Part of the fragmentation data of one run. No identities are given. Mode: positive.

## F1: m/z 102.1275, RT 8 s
mz_values = [57.068, 58.064, 60.042, 60.079]
intensity_values = [1, 1, 100, 18]

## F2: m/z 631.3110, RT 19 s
mz_values = [155.060, 173.070, 174.073, 199.084, 217.093, 218.095, 261.117, 309.114, 327.124, 345.133, 371.152, 389.157, 390.158, 433.180, 434.183, 477.204, 478.200, 539.235, 561.215, 587.232, 605.248, 614.224]
intensity_values = [56, 58, 5, 7, 100, 6, 16, 6, 8, 21, 5, 39, 5, 93, 12, 26, 7, 5, 17, 9, 21, 10]

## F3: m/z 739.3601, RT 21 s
mz_values = [155.069, 173.080, 179.039, 217.106, 336.052, 338.049, 340.046, 342.045, 363.934, 364.826, 365.931, 366.086, 389.180, 433.207, 477.230, 605.280, 631.310, 631.814, 649.303, 693.331, 713.068, 739.361]
intensity_values = [56, 54, 27, 100, 30, 81, 69, 22, 25, 32, 24, 25, 54, 100, 32, 23, 88, 36, 73, 40, 26, 52]

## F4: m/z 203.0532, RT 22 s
mz_values = [96.921, 104.992, 120.965, 136.942, 156.875, 162.046, 162.110, 198.093, 203.052]
intensity_values = [1, 3, 100, 2, 4, 3, 3, 3, 30]

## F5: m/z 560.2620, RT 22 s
mz_values = [112.895, 114.893, 136.939, 234.917, 270.829, 276.900, 278.897, 292.877, 294.869, 300.947, 322.882, 440.735, 440.906, 456.883, 462.263, 484.242, 502.254, 533.204, 538.280, 538.885, 546.978, 560.261]
intensity_values = [15, 13, 31, 12, 12, 26, 13, 45, 10, 10, 9, 10, 15, 21, 12, 10, 10, 19, 29, 55, 9, 100]

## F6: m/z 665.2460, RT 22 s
mz_values = [112.896, 136.940, 218.942, 220.942, 222.987, 234.918, 262.926, 270.830, 276.900, 292.876, 294.872, 300.945, 302.945, 316.921, 440.906, 480.924, 482.924, 533.202, 538.891, 560.259, 560.818, 566.926]
intensity_values = [18, 37, 24, 15, 13, 15, 13, 12, 22, 61, 34, 17, 11, 28, 20, 14, 14, 11, 23, 100, 16, 21]

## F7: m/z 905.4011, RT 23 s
mz_values = [136.941, 218.944, 234.916, 292.874, 294.874, 300.947, 316.920, 318.919, 332.892, 398.925, 544.827, 592.206, 596.893, 627.182, 638.847, 687.260, 689.267, 761.862, 761.886, 762.009, 845.163, 882.874]
intensity_values = [7, 4, 8, 7, 8, 7, 11, 6, 7, 6, 4, 4, 4, 4, 4, 65, 100, 4, 6, 6, 8, 4]

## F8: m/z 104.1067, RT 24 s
mz_values = [58.065, 59.074, 60.079]
intensity_values = [61, 11, 100]

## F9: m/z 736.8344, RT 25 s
mz_values = [136.940, 218.943, 284.971, 292.876, 294.873, 300.945, 316.918, 334.891, 382.948, 398.928, 448.977, 456.876, 464.950, 471.164, 474.854, 546.955, 554.863, 555.250, 562.927, 638.868, 726.932, 736.837]
intensity_values = [19, 30, 30, 30, 24, 70, 24, 19, 23, 19, 15, 16, 49, 100, 18, 35, 31, 17, 47, 20, 59, 33]

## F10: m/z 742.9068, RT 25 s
mz_values = [136.940, 218.943, 234.917, 284.973, 292.875, 300.945, 316.920, 332.896, 382.949, 398.923, 448.985, 464.952, 471.163, 480.928, 546.958, 562.929, 578.903, 644.936, 726.932, 736.832, 737.320, 742.907]
intensity_values = [31, 34, 15, 19, 17, 64, 47, 13, 15, 21, 12, 47, 18, 57, 24, 96, 47, 24, 14, 19, 16, 100]

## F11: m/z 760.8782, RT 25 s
mz_values = [136.940, 218.944, 234.916, 300.946, 316.920, 318.918, 382.951, 398.921, 464.950, 480.927, 482.924, 496.900, 498.897, 546.957, 562.929, 564.934, 578.905, 580.904, 644.933, 662.911, 742.911, 760.882]
intensity_values = [31, 49, 22, 100, 90, 35, 23, 27, 59, 92, 29, 26, 23, 25, 77, 24, 52, 39, 28, 27, 69, 68]

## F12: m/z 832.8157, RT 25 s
mz_values = [218.944, 292.876, 300.947, 316.920, 318.919, 398.920, 464.952, 472.854, 480.929, 482.926, 554.861, 562.929, 578.903, 580.898, 652.842, 662.909, 734.830, 736.815, 742.915, 760.876, 761.165, 832.815]
intensity_values = [33, 50, 55, 46, 62, 25, 55, 24, 52, 29, 47, 62, 56, 33, 26, 34, 41, 30, 49, 100, 28, 62]

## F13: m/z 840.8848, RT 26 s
mz_values = [136.939, 218.943, 234.915, 292.873, 300.943, 316.919, 332.893, 398.922, 464.950, 480.926, 496.900, 562.926, 578.894, 580.902, 644.925, 652.836, 660.908, 734.833, 742.906, 832.809, 833.260, 840.893]
intensity_values = [18, 19, 20, 43, 39, 57, 18, 22, 29, 65, 33, 57, 27, 18, 20, 16, 42, 32, 62, 45, 16, 100]

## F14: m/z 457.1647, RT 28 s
mz_values = [112.895, 136.938, 218.945, 277.090, 292.877, 300.954, 411.286, 431.168, 431.274, 444.231, 445.815, 447.198, 447.249, 447.303]
intensity_values = [1, 2, 1, 1, 3, 1, 1, 3, 12, 1, 2, 2, 100, 3]

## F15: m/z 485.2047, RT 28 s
mz_values = [160.901, 176.874, 218.945, 277.087, 292.876, 387.135, 425.127, 431.165, 431.279, 432.281, 447.250, 447.321, 457.020, 457.096, 457.111, 457.135, 457.185, 457.270, 457.292, 457.340, 457.369, 485.208]
intensity_values = [2, 4, 3, 2, 2, 3, 2, 8, 19, 6, 100, 2, 4, 12, 3, 17, 54, 6, 2, 3, 2, 31]

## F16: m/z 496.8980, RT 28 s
mz_values = [136.940, 160.900, 178.873, 218.940, 300.948, 316.924, 332.906, 398.918, 431.275, 444.328, 447.250, 457.046, 457.104, 457.134, 457.176, 457.203, 485.050, 485.157, 485.207, 485.265, 485.307, 496.905]
intensity_values = [44, 9, 7, 14, 6, 29, 11, 11, 9, 9, 100, 6, 12, 25, 40, 7, 7, 23, 80, 9, 11, 10]

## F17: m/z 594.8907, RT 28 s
mz_values = [176.874, 218.945, 295.105, 316.914, 422.882, 447.246, 453.255, 457.189, 485.209, 496.894, 509.229, 512.995, 513.122, 513.159, 513.195, 513.262, 535.257, 545.164, 581.112, 581.235, 581.313, 581.347]
intensity_values = [27, 15, 22, 40, 14, 22, 89, 15, 51, 34, 31, 19, 91, 74, 56, 19, 30, 30, 17, 100, 41, 53]

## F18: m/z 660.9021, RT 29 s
mz_values = [144.926, 176.875, 316.917, 398.937, 425.131, 453.228, 453.255, 457.094, 485.275, 496.925, 513.132, 513.196, 535.272, 559.149, 581.237, 581.334, 594.357, 594.867, 595.026, 595.227, 595.256, 595.344]
intensity_values = [7, 12, 24, 8, 10, 12, 24, 9, 39, 12, 100, 6, 6, 10, 35, 42, 14, 10, 10, 17, 15, 78]

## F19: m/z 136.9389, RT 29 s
mz_values = [65.042, 136.940]
intensity_values = [15, 100]

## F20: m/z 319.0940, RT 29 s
mz_values = [94.933, 112.907, 133.097, 136.939, 137.068, 138.937, 218.936, 220.943, 221.030, 236.915, 274.912, 319.095]
intensity_values = [7, 2, 1, 19, 5, 19, 3, 11, 1, 7, 5, 100]

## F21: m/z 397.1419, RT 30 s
mz_values = [136.954, 161.106, 191.111, 207.051, 209.116, 310.870, 315.121, 344.270, 355.262, 362.274, 373.224, 373.258, 373.284, 376.188, 376.210, 387.088, 387.145, 387.181, 387.207, 387.224, 387.263, 397.141]
intensity_values = [4, 5, 10, 5, 22, 5, 3, 26, 31, 7, 14, 4, 5, 5, 25, 34, 35, 50, 25, 14, 7, 100]

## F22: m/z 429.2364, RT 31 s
mz_values = [157.098, 159.116, 185.132, 199.147, 213.164, 227.179, 239.180, 245.152, 254.202, 261.185, 273.183, 319.243, 337.253, 355.262, 356.269, 358.272, 369.003, 373.274, 391.285, 426.139, 426.322, 429.241]
intensity_values = [2, 2, 2, 3, 4, 2, 3, 3, 2, 2, 3, 4, 5, 100, 2, 3, 6, 32, 3, 49, 15, 32]

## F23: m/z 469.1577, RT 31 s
mz_values = [199.151, 245.156, 337.253, 355.263, 358.273, 369.008, 373.275, 374.279, 376.278, 391.283, 396.105, 409.162, 416.325, 426.141, 426.322, 429.141, 429.194, 429.240, 429.272, 429.318, 452.163, 469.161]
intensity_values = [3, 3, 3, 40, 5, 7, 20, 4, 7, 4, 2, 6, 6, 17, 10, 23, 3, 49, 10, 6, 7, 100]

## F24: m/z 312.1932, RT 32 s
mz_values = [119.080, 149.022, 221.112, 249.113, 249.132, 252.130, 259.168, 266.151, 277.214, 295.089, 295.107, 295.208, 312.191]
intensity_values = [3, 9, 9, 2, 7, 5, 3, 100, 2, 6, 4, 6, 55]

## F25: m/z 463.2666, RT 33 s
mz_values = [88.114, 119.086, 120.089, 135.079, 281.137, 415.211, 415.728, 417.220, 418.215, 445.335, 453.166, 460.269, 463.267]
intensity_values = [2, 5, 2, 6, 8, 72, 1, 1, 2, 2, 9, 100, 49]

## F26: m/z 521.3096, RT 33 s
mz_values = [281.139, 415.209, 418.216, 437.198, 439.198, 453.165, 460.269, 463.175, 463.200, 463.267, 463.361, 485.193, 521.307]
intensity_values = [1, 8, 1, 1, 3, 2, 13, 1, 2, 21, 2, 1, 100]

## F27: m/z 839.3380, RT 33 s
mz_values = [425.135, 453.167, 521.310, 839.340]
intensity_values = [24, 100, 3, 11]

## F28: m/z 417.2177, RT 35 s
mz_values = [119.085, 120.088, 121.093, 135.080, 161.133, 175.146, 187.146, 201.163, 209.150, 215.176, 221.153, 243.209, 247.168, 261.186, 275.200, 301.219, 321.258, 339.269, 357.278, 375.286, 410.327, 417.218]
intensity_values = [32, 23, 8, 3, 2, 4, 2, 3, 2, 4, 3, 2, 3, 3, 3, 2, 5, 7, 100, 8, 17, 30]

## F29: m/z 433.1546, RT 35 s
mz_values = [69.035, 91.054, 107.086, 108.089, 119.086, 120.089, 129.054, 133.064, 135.080, 136.084, 147.064, 281.138, 282.142, 295.117, 296.120, 398.203, 415.212, 416.215]
intensity_values = [2, 1, 4, 2, 76, 34, 3, 2, 31, 14, 3, 7, 10, 1, 2, 2, 10, 100]

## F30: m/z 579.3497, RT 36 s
mz_values = [144.171, 175.134, 233.173, 249.160, 291.212, 415.210, 437.192, 453.167, 473.268, 475.146, 483.347, 483.367, 498.198, 499.243, 500.393, 502.314, 541.391, 558.146, 558.334, 558.390, 558.421, 579.349]
intensity_values = [4, 3, 4, 1, 1, 4, 9, 3, 9, 8, 3, 1, 2, 1, 4, 81, 11, 2, 4, 5, 38, 100]

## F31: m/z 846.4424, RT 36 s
mz_values = [119.085, 135.080, 281.138, 295.117, 397.200, 413.889, 415.210, 432.237, 579.351, 846.442]
intensity_values = [13, 4, 9, 2, 2, 1, 100, 44, 1, 26]

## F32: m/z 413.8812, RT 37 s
mz_values = [119.088, 209.082, 351.149, 397.189]
intensity_values = [100, 42, 31, 66]

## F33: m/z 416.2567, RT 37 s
mz_values = [91.055, 107.085, 115.054, 117.070, 119.086, 120.089, 133.064, 134.068, 135.080, 136.084, 281.136, 282.141]
intensity_values = [2, 1, 2, 2, 100, 53, 2, 1, 7, 3, 2, 2]

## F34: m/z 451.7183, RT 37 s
mz_values = [398.199, 415.215, 416.216, 419.118, 419.194, 419.245, 419.270, 435.173]
intensity_values = [3, 14, 100, 4, 1, 17, 3, 3]

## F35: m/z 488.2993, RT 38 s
mz_values = [74.098, 119.085, 119.093, 135.083, 282.140, 398.220, 415.209, 415.222, 416.173, 416.215, 416.286, 419.122, 419.231, 434.296, 435.169, 453.162, 488.304]
intensity_values = [27, 7, 2, 2, 1, 4, 12, 14, 4, 100, 9, 3, 19, 3, 4, 6, 50]

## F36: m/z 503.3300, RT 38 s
mz_values = [72.084, 88.077, 88.113, 89.080, 89.116, 119.087, 120.093, 135.084, 278.128, 373.254, 398.206, 415.206, 415.220, 416.215, 417.299, 419.236, 437.194, 488.135, 488.252, 488.268, 488.298]
intensity_values = [2, 7, 100, 1, 22, 6, 1, 2, 2, 3, 1, 6, 3, 24, 2, 6, 1, 1, 2, 2, 22]

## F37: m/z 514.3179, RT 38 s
mz_values = [83.087, 100.113, 119.087, 135.081, 229.016, 281.140, 295.127, 323.166, 368.008, 380.110, 415.212, 416.214, 419.226, 437.198, 443.208, 454.158, 454.187, 454.241, 456.169, 488.306, 503.319, 514.314]
intensity_values = [1, 12, 8, 2, 1, 1, 1, 1, 1, 2, 9, 9, 1, 3, 2, 2, 3, 2, 3, 8, 100, 68]

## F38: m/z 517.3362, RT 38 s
mz_values = [102.128, 103.087, 103.129, 103.139, 119.086, 295.115, 415.211, 416.216, 419.233, 437.186, 437.209, 454.259, 472.179, 488.306, 503.184, 503.282, 503.320, 514.182, 514.316, 514.364, 517.336]
intensity_values = [32, 2, 4, 1, 5, 1, 18, 4, 2, 2, 2, 1, 4, 6, 2, 14, 56, 25, 100, 5, 44]

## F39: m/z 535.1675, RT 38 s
mz_values = [415.207, 437.193, 453.167, 454.161, 464.292, 472.176, 503.276, 503.319, 514.184, 514.315, 517.155, 517.294, 517.341, 535.171]
intensity_values = [3, 4, 100, 1, 1, 3, 1, 13, 2, 12, 1, 3, 10, 10]

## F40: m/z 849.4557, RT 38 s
mz_values = [119.086, 120.089, 135.080, 136.083, 281.139, 282.141, 283.143, 415.212, 416.215, 417.217, 418.222, 432.238, 433.242, 434.245, 435.249, 437.195, 453.168, 514.317, 535.170, 551.150, 551.323, 849.451]
intensity_values = [26, 11, 5, 3, 7, 5, 3, 47, 87, 89, 41, 21, 45, 45, 22, 3, 100, 3, 3, 5, 5, 49]

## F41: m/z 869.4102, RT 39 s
mz_values = [416.215, 417.216, 453.168, 454.172, 455.170]
intensity_values = [1, 1, 48, 72, 100]

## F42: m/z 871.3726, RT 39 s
mz_values = [453.167, 454.171, 455.170, 456.172, 457.172, 869.375, 871.379]
intensity_values = [32, 53, 100, 31, 19, 4, 13]

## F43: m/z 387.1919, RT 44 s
mz_values = [57.074, 71.050, 83.050, 147.117, 175.015, 181.023, 227.047, 231.078, 235.075, 243.081, 257.060, 258.059, 275.067, 313.121, 314.123, 331.131, 370.185, 387.192]
intensity_values = [1, 1, 2, 1, 40, 1, 3, 6, 2, 2, 1, 2, 10, 5, 13, 100, 15, 84]

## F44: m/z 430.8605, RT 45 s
mz_values = [98.984, 119.085, 120.089, 133.065, 135.080, 208.953, 210.950, 279.120, 280.126, 283.142, 297.132, 318.922, 320.920, 331.135, 367.305, 377.287, 387.194, 395.293, 413.303, 414.193, 415.213, 417.219]
intensity_values = [11, 7, 5, 12, 3, 17, 9, 5, 3, 4, 4, 9, 18, 6, 3, 4, 5, 16, 8, 7, 5, 100]

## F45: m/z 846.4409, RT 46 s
mz_values = [119.086, 135.080, 281.139, 295.118, 397.201, 415.212, 432.239, 437.194, 846.443]
intensity_values = [9, 2, 6, 1, 1, 100, 29, 4, 12]

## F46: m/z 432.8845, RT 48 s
mz_values = [69.035, 107.086, 119.086, 120.089, 129.055, 133.064, 134.068, 135.080, 136.084, 147.065, 281.138, 282.141, 295.117, 296.121, 398.203, 415.211, 416.215, 432.885]
intensity_values = [2, 3, 55, 22, 2, 4, 1, 24, 10, 2, 8, 8, 1, 1, 2, 23, 100, 2]

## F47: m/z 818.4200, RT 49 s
mz_values = [119.085, 120.088, 133.065, 135.079, 136.083, 147.065, 281.138, 282.141, 295.117, 331.129, 387.192, 404.219, 404.273, 415.212, 416.213, 432.236, 432.882, 433.247, 453.166, 454.169, 801.406, 818.425]
intensity_values = [8, 2, 2, 7, 3, 1, 6, 5, 1, 16, 100, 25, 1, 56, 55, 13, 1, 3, 2, 2, 4, 23]

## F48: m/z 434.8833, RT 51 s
mz_values = [98.984, 119.085, 120.089, 121.092, 133.064, 135.080, 136.083, 137.087, 175.015, 210.950, 257.058, 282.144, 283.145, 284.145, 313.120, 320.920, 322.915, 369.182, 386.208, 417.217, 418.220, 434.885]
intensity_values = [6, 28, 23, 7, 4, 13, 8, 5, 5, 8, 10, 4, 7, 6, 100, 5, 9, 88, 11, 26, 64, 33]

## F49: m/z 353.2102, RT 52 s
mz_values = [95.089, 119.084, 135.117, 153.126, 157.099, 167.147, 191.179, 209.188, 223.065, 225.044, 227.028, 243.206, 261.225, 297.082, 297.241, 299.061, 332.161, 332.235, 332.277, 332.309, 336.290, 353.209]
intensity_values = [3, 3, 15, 9, 3, 3, 58, 20, 15, 20, 7, 3, 5, 3, 18, 16, 11, 2, 31, 6, 3, 100]

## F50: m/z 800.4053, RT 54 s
mz_values = [119.085, 133.063, 135.080, 173.097, 219.100, 251.126, 281.137, 295.116, 313.121, 369.180, 386.207, 397.201, 399.191, 415.211, 425.234, 432.237, 453.168, 460.268, 800.407]
intensity_values = [8, 2, 7, 1, 2, 1, 11, 1, 2, 13, 7, 3, 3, 100, 1, 11, 1, 60, 7]

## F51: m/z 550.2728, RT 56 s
mz_values = [119.049, 136.086, 265.105, 272.256, 337.021, 385.163, 393.085, 401.339, 437.193, 449.147, 455.167, 455.254, 477.181, 479.354, 494.207, 497.360, 505.221, 515.275, 515.374, 533.230, 533.383, 550.270]
intensity_values = [2, 3, 3, 2, 3, 2, 11, 2, 3, 25, 55, 11, 2, 2, 19, 4, 6, 2, 6, 3, 6, 100]

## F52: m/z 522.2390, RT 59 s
mz_values = [260.992, 337.024, 393.086, 397.203, 442.261, 449.149, 449.366, 453.145, 466.177, 467.365, 484.306, 484.383, 505.226, 509.208, 522.238]
intensity_values = [5, 10, 38, 1, 3, 100, 1, 2, 2, 1, 5, 2, 6, 2, 16]

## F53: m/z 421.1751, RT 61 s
mz_values = [227.042, 235.147, 253.157, 277.012, 283.108, 287.068, 292.992, 293.019, 343.130, 359.191, 367.297, 368.335, 372.310, 381.308, 386.349, 399.146, 399.194, 399.236, 399.257, 399.319, 403.180, 403.307]
intensity_values = [7, 7, 4, 7, 10, 28, 9, 8, 100, 4, 6, 5, 36, 9, 5, 4, 80, 8, 21, 6, 15, 4]

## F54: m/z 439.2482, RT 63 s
mz_values = [119.085, 133.065, 147.078, 211.117, 235.157, 251.131, 261.110, 279.117, 287.255, 305.184, 337.209, 368.283, 368.310, 385.199, 386.306, 395.184, 413.191, 422.347, 430.233, 430.257, 430.321, 439.249]
intensity_values = [74, 30, 6, 7, 8, 62, 31, 21, 6, 15, 21, 7, 30, 16, 30, 17, 16, 20, 9, 100, 17, 37]

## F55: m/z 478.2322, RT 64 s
mz_values = [88.114, 119.085, 135.080, 249.112, 281.138, 295.106, 397.206, 399.211, 415.211, 425.235, 427.201, 433.177, 437.190, 443.242, 443.328, 460.268, 460.316, 460.341, 461.273, 461.355]
intensity_values = [2, 6, 8, 1, 11, 2, 1, 2, 69, 6, 1, 2, 1, 2, 1, 100, 2, 2, 2, 2]

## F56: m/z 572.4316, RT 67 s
mz_values = [133.087, 177.110, 184.076, 221.149, 229.213, 371.230, 415.211, 415.250, 460.216, 469.207, 476.311, 490.290, 494.321, 500.308, 501.210, 511.322, 511.385, 518.323, 528.326, 528.409, 555.409, 572.436]
intensity_values = [7, 8, 2, 2, 5, 8, 2, 12, 3, 3, 2, 2, 6, 12, 2, 2, 16, 100, 6, 54, 27, 86]

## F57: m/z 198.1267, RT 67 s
mz_values = [115.055, 130.066, 139.056, 141.058, 142.062, 143.076, 153.064, 154.071, 156.076, 157.088, 161.047, 165.070, 166.078, 167.072, 168.080, 170.110, 180.080, 181.091, 182.095, 183.101, 196.110, 198.126]
intensity_values = [4, 2, 1, 2, 2, 4, 1, 1, 2, 2, 1, 2, 4, 23, 14, 1, 4, 3, 55, 3, 5, 100]

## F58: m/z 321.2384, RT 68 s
mz_values = [135.120, 198.126, 198.987, 256.262, 274.221, 274.273, 284.226, 301.074, 301.142, 321.240]
intensity_values = [4, 6, 8, 4, 4, 89, 5, 1, 94, 100]

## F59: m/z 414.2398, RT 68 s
mz_values = [119.085, 129.054, 133.064, 133.100, 135.079, 145.098, 149.095, 156.092, 157.100, 161.095, 171.116, 173.095, 199.111, 201.128, 207.101, 263.126, 274.278, 301.140, 321.235, 395.933, 397.200, 414.239]
intensity_values = [14, 2, 9, 3, 18, 3, 3, 2, 3, 1, 3, 1, 4, 2, 16, 33, 1, 1, 3, 2, 100, 6]

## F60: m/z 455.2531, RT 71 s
mz_values = [59.062, 119.086, 207.097, 263.124, 283.172, 289.148, 398.200, 398.216, 398.325, 423.329, 435.157, 440.252, 440.346, 440.355, 455.253]
intensity_values = [100, 4, 4, 6, 14, 2, 39, 6, 39, 27, 58, 4, 6, 29, 67]

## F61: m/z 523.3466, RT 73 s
mz_values = [86.097, 125.000, 146.982, 184.073, 185.076, 186.077, 187.079, 311.258, 415.217, 450.145, 457.233, 505.338, 516.235, 516.305, 516.370, 523.349]
intensity_values = [1, 1, 3, 32, 16, 21, 4, 6, 5, 2, 61, 5, 2, 100, 3, 87]

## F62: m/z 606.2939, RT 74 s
mz_values = [104.107, 407.252, 407.266, 523.218, 531.246, 547.219, 582.293, 588.431, 589.390, 590.318, 591.361, 606.293]
intensity_values = [3, 2, 2, 4, 54, 17, 14, 1, 1, 100, 1, 94]

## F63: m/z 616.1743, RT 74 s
mz_values = [498.147, 531.246, 547.217, 557.159, 590.319, 606.156, 606.293, 616.174]
intensity_values = [1, 2, 6, 13, 5, 1, 19, 100]

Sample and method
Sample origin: Mus musculus
Preparation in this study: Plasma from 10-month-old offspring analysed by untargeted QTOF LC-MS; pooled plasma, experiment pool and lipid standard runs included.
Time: 10 months
Material: plasma
Treatment: maternal control diet, no BPA
Data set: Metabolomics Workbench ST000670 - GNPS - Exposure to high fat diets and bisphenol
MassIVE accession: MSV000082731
